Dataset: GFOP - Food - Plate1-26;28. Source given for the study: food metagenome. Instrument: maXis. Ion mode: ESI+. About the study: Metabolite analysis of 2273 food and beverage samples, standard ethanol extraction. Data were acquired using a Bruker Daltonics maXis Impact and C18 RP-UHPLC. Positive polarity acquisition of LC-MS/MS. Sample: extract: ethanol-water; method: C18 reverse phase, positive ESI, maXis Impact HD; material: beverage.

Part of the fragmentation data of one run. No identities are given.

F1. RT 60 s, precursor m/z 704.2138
m/z (Th) = 145.0506; 163.0598; 185.0406; 200.0452; 203.0535; 272.0659; 281.0721; 362.0984; 365.1071; 366.1108
Rel. Int. = 9; 6; 6; 7; 6; 11; 32; 38; 100; 8

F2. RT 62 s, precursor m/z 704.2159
m/z (Th) = 145.0499; 163.0614; 200.0447; 203.0542; 272.0668; 281.0717; 362.0975; 363.0973; 365.1062; 366.1096
Rel. Int. = 10; 11; 8; 11; 10; 39; 31; 5; 100; 8

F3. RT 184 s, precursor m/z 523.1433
m/z (Th) = 201.0058; 215.0320; 291.0400; 331.1069; 523.1413
Rel. Int. = 4; 18; 6; 18; 100

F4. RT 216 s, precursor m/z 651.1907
m/z (Th) = 337.1019; 338.1107; 452.4353; 489.1341; 490.1293; 525.1432; 651.1874
Rel. Int. = 33; 10; 5; 24; 5; 8; 100

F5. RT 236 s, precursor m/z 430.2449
m/z (Th) = 115.0409; 123.1156; 159.0670; 170.9960; 216.1237; 217.1258; 430.2422
Rel. Int. = 22; 11; 30; 5; 100; 12; 13

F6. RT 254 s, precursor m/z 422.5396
m/z (Th) = 119.0020; 131.0053; 149.0141; 167.0264
Rel. Int. = 59; 93; 100; 55

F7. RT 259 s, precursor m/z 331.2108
m/z (Th) = 105.0342; 149.0132; 149.0605; 150.0646; 177.0098; 331.2085
Rel. Int. = 11; 4; 57; 6; 4; 100

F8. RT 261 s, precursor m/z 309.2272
m/z (Th) = 92.0521; 108.0459; 149.0108; 155.0681; 156.0129; 156.0768; 167.0242; 173.0579; 218.0191; 245.1035
Rel. Int. = 15; 33; 7; 7; 41; 100; 7; 7; 10; 15

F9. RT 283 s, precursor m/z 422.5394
m/z (Th) = 131.0012; 149.0131; 167.0226; 365.1071
Rel. Int. = 37; 100; 51; 31

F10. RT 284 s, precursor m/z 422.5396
m/z (Th) = 131.0022; 149.0126; 167.0234; 221.0357
Rel. Int. = 81; 100; 53; 22

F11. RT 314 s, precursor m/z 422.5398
m/z (Th) = 112.9935; 131.0040; 149.0137; 167.0220; 185.0409; 365.1063
Rel. Int. = 35; 100; 77; 62; 26; 43

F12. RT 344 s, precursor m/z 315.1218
m/z (Th) = 105.0351; 112.9922; 149.0199; 149.0606; 150.0644; 159.0228; 175.0408; 203.0334; 231.0294
Rel. Int. = 16; 6; 11; 100; 11; 5; 7; 17; 13

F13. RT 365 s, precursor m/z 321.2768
m/z (Th) = 127.0720; 139.0741; 209.1515; 210.1549; 321.2758
Rel. Int. = 4; 4; 100; 11; 12

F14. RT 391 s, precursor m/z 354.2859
m/z (Th) = 59.0515; 87.0454; 89.0596; 101.0978; 103.0767; 104.0794; 107.0727; 119.0729; 149.0136; 163.1348
Rel. Int. = 3; 15; 4; 11; 100; 7; 7; 6; 4; 17

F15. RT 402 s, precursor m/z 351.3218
m/z (Th) = 127.0733; 128.0714; 239.1989; 240.2036; 351.3235
Rel. Int. = 100; 3; 23; 4; 24

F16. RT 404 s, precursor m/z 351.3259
m/z (Th) = 127.0734; 128.0674; 131.0010; 239.2013; 351.3308
Rel. Int. = 100; 6; 5; 16; 21

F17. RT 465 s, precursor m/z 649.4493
m/z (Th) = 134.0896; 337.1054; 338.1079; 365.1130; 649.4500
Rel. Int. = 1; 11; 2; 2; 100

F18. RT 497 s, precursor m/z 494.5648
m/z (Th) = 203.0572; 492.5369; 494.5641
Rel. Int. = 2; 2; 100

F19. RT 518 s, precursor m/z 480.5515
m/z (Th) = 185.0406; 203.0551; 365.1060; 480.5506
Rel. Int. = 3; 5; 11; 100

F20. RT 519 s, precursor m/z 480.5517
m/z (Th) = 185.0426; 203.0568; 365.1040; 407.0593; 480.5517
Rel. Int. = 3; 4; 10; 3; 100

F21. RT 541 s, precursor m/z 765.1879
m/z (Th) = 184.0737; 185.0786; 365.1059; 366.1086; 423.0634
Rel. Int. = 5; 4; 100; 13; 12

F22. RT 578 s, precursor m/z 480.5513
m/z (Th) = 85.1023; 203.0552; 242.2842; 254.2843; 258.2786; 365.1066; 464.5224; 480.5521
Rel. Int. = 1; 1; 2; 3; 1; 2; 3; 100

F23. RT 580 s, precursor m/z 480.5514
m/z (Th) = 203.0521; 254.2828; 256.2977; 365.1071; 464.5169; 480.5515
Rel. Int. = 2; 3; 1; 2; 1; 100

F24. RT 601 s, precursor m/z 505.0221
m/z (Th) = 185.0417; 203.0528; 365.1062; 366.1079
Rel. Int. = 16; 38; 100; 18

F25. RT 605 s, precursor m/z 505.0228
m/z (Th) = 185.0432; 203.0533; 270.3173; 365.1044; 366.1108; 503.3118
Rel. Int. = 12; 32; 6; 100; 23; 7

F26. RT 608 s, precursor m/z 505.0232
m/z (Th) = 185.0453; 203.0514; 365.1056; 366.1078; 367.1183; 503.2781
Rel. Int. = 16; 35; 100; 27; 11; 8

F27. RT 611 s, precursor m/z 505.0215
m/z (Th) = 185.0419; 203.0532; 365.1056; 366.1136; 503.2734
Rel. Int. = 13; 22; 100; 17; 10

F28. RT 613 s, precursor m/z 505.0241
m/z (Th) = 185.0428; 203.0524; 365.1059; 366.1076
Rel. Int. = 10; 34; 100; 21

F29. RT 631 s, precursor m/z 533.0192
m/z (Th) = 185.0426; 195.0872; 203.0540; 268.3023; 336.8051; 365.1063; 366.1100; 367.1152; 381.7996; 426.8024
Rel. Int. = 17; 5; 31; 3; 3; 100; 12; 3; 4; 3

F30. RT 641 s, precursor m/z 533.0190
m/z (Th) = 185.0431; 203.0539; 282.2789; 365.0496; 365.1060; 366.1104; 367.1115; 381.8028; 426.7993
Rel. Int. = 8; 30; 5; 4; 100; 14; 3; 3; 4

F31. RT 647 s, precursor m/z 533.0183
m/z (Th) = 185.0414; 195.0905; 203.0536; 282.2803; 365.1060; 366.1088; 381.8006; 426.8017; 531.3926
Rel. Int. = 8; 2; 24; 4; 100; 18; 2; 3; 2

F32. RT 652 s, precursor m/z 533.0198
m/z (Th) = 185.0423; 195.0901; 203.0529; 282.2789; 365.0428; 365.1058; 366.1090; 367.1119; 381.8011; 531.3901
Rel. Int. = 12; 2; 27; 2; 3; 100; 14; 3; 3; 2

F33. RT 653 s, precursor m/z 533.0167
m/z (Th) = 185.0431; 203.0531; 204.0575; 282.2802; 336.8036; 365.1055; 366.1089; 367.1114; 381.8065; 426.7950
Rel. Int. = 15; 29; 2; 4; 3; 100; 10; 3; 2; 2

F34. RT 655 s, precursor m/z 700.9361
m/z (Th) = 185.0440; 203.0523; 365.1061; 366.1086
Rel. Int. = 5; 13; 100; 18

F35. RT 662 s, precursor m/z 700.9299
m/z (Th) = 145.0502; 185.0426; 203.0520; 365.1062; 366.1084; 367.1082; 698.9507
Rel. Int. = 2; 7; 14; 100; 15; 3; 2

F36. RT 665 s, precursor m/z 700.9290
m/z (Th) = 185.0433; 203.0540; 365.1055; 366.1131; 367.1133
Rel. Int. = 6; 15; 100; 14; 3

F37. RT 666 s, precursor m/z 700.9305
m/z (Th) = 185.0443; 203.0530; 365.1055; 366.1104
Rel. Int. = 5; 12; 100; 14

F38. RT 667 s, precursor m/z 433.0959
m/z (Th) = 185.0412; 203.0537; 365.1064; 366.1117; 431.2638; 431.3036
Rel. Int. = 22; 61; 100; 11; 5; 7

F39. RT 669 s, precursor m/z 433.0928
m/z (Th) = 185.0417; 203.0547; 279.0056; 365.1068; 366.1108
Rel. Int. = 33; 51; 4; 100; 13

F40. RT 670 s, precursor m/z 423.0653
m/z (Th) = 185.0423; 203.0538; 365.1057; 366.1118; 367.1095
Rel. Int. = 22; 55; 100; 15; 4

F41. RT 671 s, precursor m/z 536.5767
m/z (Th) = 185.0455; 203.0535; 204.0561; 282.2840; 284.2958; 365.1057; 366.1099; 367.1145; 426.8005; 536.5778
Rel. Int. = 6; 25; 5; 7; 9; 48; 23; 8; 5; 100

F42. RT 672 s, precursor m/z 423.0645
m/z (Th) = 146.9796; 185.0432; 203.0538; 204.0559; 365.1075; 366.1034; 421.2284
Rel. Int. = 7; 19; 62; 6; 100; 4; 5

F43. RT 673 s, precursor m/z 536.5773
m/z (Th) = 185.0425; 203.0536; 282.2808; 284.2934; 365.1066; 366.1096; 367.1098; 381.7957; 426.7968; 536.5774
Rel. Int. = 6; 23; 5; 5; 35; 18; 4; 4; 3; 100

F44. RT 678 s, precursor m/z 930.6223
m/z (Th) = 157.1230; 365.1055; 366.1095; 417.2469; 533.3365; 649.4078; 765.5108; 881.5858; 928.6356; 930.6171
Rel. Int. = 6; 87; 14; 5; 5; 6; 5; 4; 8; 100

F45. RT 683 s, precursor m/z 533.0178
m/z (Th) = 185.0438; 203.0533; 365.1064; 366.1085; 367.1094; 381.8009; 531.4811
Rel. Int. = 10; 28; 100; 16; 3; 2; 2

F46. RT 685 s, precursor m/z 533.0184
m/z (Th) = 185.0428; 203.0542; 365.1060; 366.1083; 367.1114
Rel. Int. = 12; 26; 100; 14; 5

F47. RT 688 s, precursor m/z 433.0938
m/z (Th) = 185.0420; 186.0475; 203.0532; 204.0565; 365.1056; 366.1083; 367.1133
Rel. Int. = 16; 3; 61; 2; 100; 16; 4

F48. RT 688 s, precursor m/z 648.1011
m/z (Th) = 185.0421; 337.1021; 365.1058; 366.1070; 467.3091; 475.2910; 505.3374; 568.3704; 632.0988; 648.1033
Rel. Int. = 6; 21; 44; 14; 5; 6; 5; 5; 5; 100

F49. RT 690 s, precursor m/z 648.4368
m/z (Th) = 337.1028; 365.1063; 366.1072; 423.2647; 447.3000; 632.0881; 648.4417
Rel. Int. = 21; 65; 7; 6; 5; 7; 100

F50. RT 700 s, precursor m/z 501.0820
m/z (Th) = 160.0358; 185.0457; 203.0533; 365.1056; 366.1094; 497.5837; 498.5776
Rel. Int. = 4; 8; 36; 100; 15; 4; 5

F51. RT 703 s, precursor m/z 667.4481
m/z (Th) = 158.9650; 203.0542; 365.1045; 366.1067; 475.2884; 536.5710; 537.5819; 591.3730; 651.4334; 667.4453
Rel. Int. = 6; 15; 81; 11; 6; 12; 7; 6; 7; 100

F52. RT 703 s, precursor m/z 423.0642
m/z (Th) = 185.0414; 203.0532; 365.1058; 366.1082
Rel. Int. = 25; 54; 100; 15

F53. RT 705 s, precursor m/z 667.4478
m/z (Th) = 185.0424; 203.0546; 311.3001; 365.1070; 366.1068; 447.2938; 536.5735; 651.4419; 652.0961; 667.4496
Rel. Int. = 5; 11; 4; 90; 8; 4; 15; 5; 6; 100

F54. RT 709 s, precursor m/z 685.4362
m/z (Th) = 685.4353
Rel. Int. = 100

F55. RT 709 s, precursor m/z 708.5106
m/z (Th) = 365.1061; 366.1072; 495.2655; 496.2717; 551.3299; 552.3305; 607.3904; 608.3942; 663.4538; 664.4582
Rel. Int. = 100; 10; 39; 12; 52; 20; 55; 28; 48; 23

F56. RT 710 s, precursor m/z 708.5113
m/z (Th) = 203.0534; 365.1059; 366.1095; 495.2660; 551.3284; 552.3307; 607.3916; 608.3937; 663.4550; 664.4569
Rel. Int. = 10; 100; 11; 14; 22; 9; 25; 11; 20; 10

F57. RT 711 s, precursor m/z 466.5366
m/z (Th) = 242.2814; 466.5350
Rel. Int. = 4; 100

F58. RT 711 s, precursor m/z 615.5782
m/z (Th) = 135.0035; 203.0550; 365.1083; 366.1052; 615.5801
Rel. Int. = 5; 2; 12; 3; 100

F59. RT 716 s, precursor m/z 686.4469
m/z (Th) = 185.0426; 365.1078; 366.1053; 423.2596; 533.3481; 670.7730; 671.1126; 671.4471; 683.4539; 686.4474
Rel. Int. = 5; 49; 8; 4; 4; 7; 5; 4; 6; 100

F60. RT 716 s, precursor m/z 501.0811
m/z (Th) = 185.0413; 203.0536; 204.0535; 365.1069; 366.1089; 367.1104; 497.5768; 498.5849
Rel. Int. = 13; 40; 2; 100; 15; 3; 4; 2
